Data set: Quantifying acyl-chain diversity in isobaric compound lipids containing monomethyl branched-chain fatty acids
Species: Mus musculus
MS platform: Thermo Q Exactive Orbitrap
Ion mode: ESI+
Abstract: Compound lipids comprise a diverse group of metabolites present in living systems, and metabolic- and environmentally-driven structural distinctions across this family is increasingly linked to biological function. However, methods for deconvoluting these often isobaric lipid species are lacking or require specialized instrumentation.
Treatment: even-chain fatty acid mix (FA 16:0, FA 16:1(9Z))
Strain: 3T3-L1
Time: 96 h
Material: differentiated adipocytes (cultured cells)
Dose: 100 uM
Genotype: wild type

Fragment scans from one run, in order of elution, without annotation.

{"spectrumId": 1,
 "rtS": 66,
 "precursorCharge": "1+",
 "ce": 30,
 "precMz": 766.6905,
 "mz": [92.007, 92.011, 181.100, 184.072, 721.400],
 "RelativeIntensity": [48, 100, 36, 74, 38]}

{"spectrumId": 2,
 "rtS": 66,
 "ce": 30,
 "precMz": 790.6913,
 "mz": [65.895, 92.006, 92.012, 95.084, 143.896, 151.950, 184.073, 193.093, 262.144, 276.165, 354.703, 483.925, 519.436, 543.077, 547.468, 626.250],
 "RelativeIntensity": [39, 99, 100, 44, 55, 48, 49, 50, 47, 56, 48, 56, 69, 54, 68, 54]}

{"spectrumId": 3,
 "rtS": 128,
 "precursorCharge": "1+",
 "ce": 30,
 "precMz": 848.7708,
 "mz": [66.956, 103.992, 320.943, 320.983],
 "RelativeIntensity": [91, 85, 100, 88]}

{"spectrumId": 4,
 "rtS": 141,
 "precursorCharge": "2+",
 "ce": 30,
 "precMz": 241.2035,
 "mz": [58.065, 81.070, 84.081, 92.011, 95.085, 102.127, 123.116, 124.120, 140.143, 241.203, 342.264, 343.264, 464.371],
 "RelativeIntensity": [100, 16, 9, 3, 3, 6, 39, 3, 13, 37, 70, 14, 3]}

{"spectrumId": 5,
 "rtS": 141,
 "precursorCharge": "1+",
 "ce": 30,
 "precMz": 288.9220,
 "mz": [61.875, 90.976, 112.514, 127.825, 220.933],
 "RelativeIntensity": [2, 100, 3, 3, 11]}

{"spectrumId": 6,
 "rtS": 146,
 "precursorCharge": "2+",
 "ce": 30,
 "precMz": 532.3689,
 "mz": [87.044, 89.060, 89.138, 92.012, 101.060, 103.039, 103.075, 133.085, 139.785, 147.102, 177.112, 238.533, 243.745, 290.004],
 "RelativeIntensity": [28, 100, 8, 9, 8, 10, 22, 67, 7, 26, 10, 9, 7, 9]}

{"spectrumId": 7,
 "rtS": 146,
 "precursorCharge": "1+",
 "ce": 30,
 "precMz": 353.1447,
 "mz": [80.948, 87.044, 90.977, 91.054, 92.007, 92.012, 97.094, 294.082, 353.144],
 "RelativeIntensity": [6, 4, 7, 7, 4, 3, 2, 4, 100]}

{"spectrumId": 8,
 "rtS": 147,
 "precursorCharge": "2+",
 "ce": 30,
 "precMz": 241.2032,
 "mz": [57.070, 58.065, 59.068, 67.054, 81.070, 84.080, 95.085, 102.127, 123.116, 140.143, 241.202, 342.263, 343.265, 464.367],
 "RelativeIntensity": [2, 100, 2, 2, 13, 7, 3, 5, 35, 11, 35, 64, 12, 2]}

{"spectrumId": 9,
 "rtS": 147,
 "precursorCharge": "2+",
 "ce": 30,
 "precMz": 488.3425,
 "mz": [73.028, 80.948, 87.044, 89.059, 92.007, 92.012, 101.059, 103.039, 103.075, 111.044, 133.086, 147.101, 161.117, 177.112, 191.127, 214.095, 272.955, 349.878, 420.740, 461.193],
 "RelativeIntensity": [11, 5, 14, 100, 8, 6, 8, 6, 24, 6, 45, 26, 7, 8, 9, 5, 5, 6, 5, 6]}

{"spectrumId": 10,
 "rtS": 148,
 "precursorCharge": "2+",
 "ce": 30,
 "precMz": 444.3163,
 "mz": [81.289, 86.422, 87.044, 89.060, 92.009, 101.059, 103.075, 108.224, 116.418, 131.070, 133.086, 147.101, 163.881, 167.471, 176.260, 177.112, 191.127, 326.354, 629.980, 649.025, 669.869, 833.880],
 "RelativeIntensity": [5, 5, 26, 100, 17, 10, 34, 5, 5, 7, 50, 32, 5, 5, 5, 7, 5, 6, 6, 6, 6, 6]}

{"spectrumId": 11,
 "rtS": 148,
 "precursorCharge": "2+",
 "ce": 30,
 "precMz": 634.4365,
 "mz": [88.669, 89.059, 92.008, 101.059, 103.075, 133.085, 147.101, 177.112, 361.487, 412.843, 734.325, 1114.136],
 "RelativeIntensity": [10, 100, 17, 22, 19, 70, 14, 18, 12, 13, 12, 13]}

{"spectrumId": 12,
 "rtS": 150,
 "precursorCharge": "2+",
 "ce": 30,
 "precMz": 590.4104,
 "mz": [87.044, 89.059, 101.059, 103.075, 104.067, 128.351, 133.085, 147.101, 148.287, 150.591, 177.112, 191.126, 267.371, 271.838, 355.091, 483.889, 969.601, 1118.346],
 "RelativeIntensity": [20, 100, 21, 33, 12, 9, 63, 32, 9, 9, 12, 11, 10, 11, 11, 10, 11, 12]}
